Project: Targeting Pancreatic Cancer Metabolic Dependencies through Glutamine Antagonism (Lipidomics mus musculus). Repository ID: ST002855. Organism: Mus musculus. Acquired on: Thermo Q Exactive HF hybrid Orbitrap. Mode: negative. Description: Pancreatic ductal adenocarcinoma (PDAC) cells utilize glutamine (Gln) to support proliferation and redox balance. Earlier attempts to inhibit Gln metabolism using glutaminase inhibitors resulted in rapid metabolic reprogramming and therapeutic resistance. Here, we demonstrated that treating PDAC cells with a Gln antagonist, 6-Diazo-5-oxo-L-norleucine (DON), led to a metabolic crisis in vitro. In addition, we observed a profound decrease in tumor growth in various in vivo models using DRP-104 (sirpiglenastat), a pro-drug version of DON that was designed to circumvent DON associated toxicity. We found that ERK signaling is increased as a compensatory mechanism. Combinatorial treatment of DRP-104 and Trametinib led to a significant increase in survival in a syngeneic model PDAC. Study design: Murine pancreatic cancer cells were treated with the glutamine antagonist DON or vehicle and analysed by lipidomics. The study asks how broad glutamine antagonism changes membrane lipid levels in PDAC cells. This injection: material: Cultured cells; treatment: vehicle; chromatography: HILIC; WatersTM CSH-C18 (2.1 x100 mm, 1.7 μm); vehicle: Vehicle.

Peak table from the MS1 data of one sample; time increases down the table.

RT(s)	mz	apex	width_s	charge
694	479.2651	7.7e3	20	-
694	521.2757	7.6e3	20	-
694	370.1694	7.2e3	19	-
694	972.4991	7.2e3	13	-
694	619.4619	6.9e3	13	-
694	432.9388	6.8e3	13	-
694	502.9686	6.8e3	53	-
694	416.9537	6.6e3	16	-
694	882.4330	6.4e3	6	-
694	494.9698	6.4e3	34	-
695	681.4873	2.2e4	13	1
695	797.5351	1.3e4	9	1
695	917.5123	7.4e3	11	-
695	530.9999	6.3e3	24	-
695	469.0293	6.3e3	11	-
697	955.5540	1.5e4	9	1
698	890.5935	5.5e4	20	1
699	808.5120	1.2e4	22	1
699	826.5619	6.4e3	16	1
701	840.5773	4.5e4	10	1
701	866.5933	9.7e3	15	1
701	750.5093	9.3e3	8	1
702	845.5563	4.6e4	9	-
702	696.4983	4.2e4	8	1
702	895.5721	1.5e4	9	1
702	657.4872	7.6e3	48	-
705	782.6393	3.1e4	8	1
705	772.6104	9.6e3	7	1
706	707.5032	2.1e4	17	1
706	878.6579	1.7e4	9	1
706	864.6421	1.6e4	9	1
706	799.6295	9.1e3	9	1
706	946.6455	7.6e3	8	1
707	795.6481	1.1e4	7	-
710	897.5876	3.6e4	13	1
710	734.5354	1.4e4	9	1
710	802.5612	1.2e4	20	-
710	722.5353	6.3e3	8	1
711	736.5511	5.0e4	9	1
711	816.5386	6.9e3	9	1
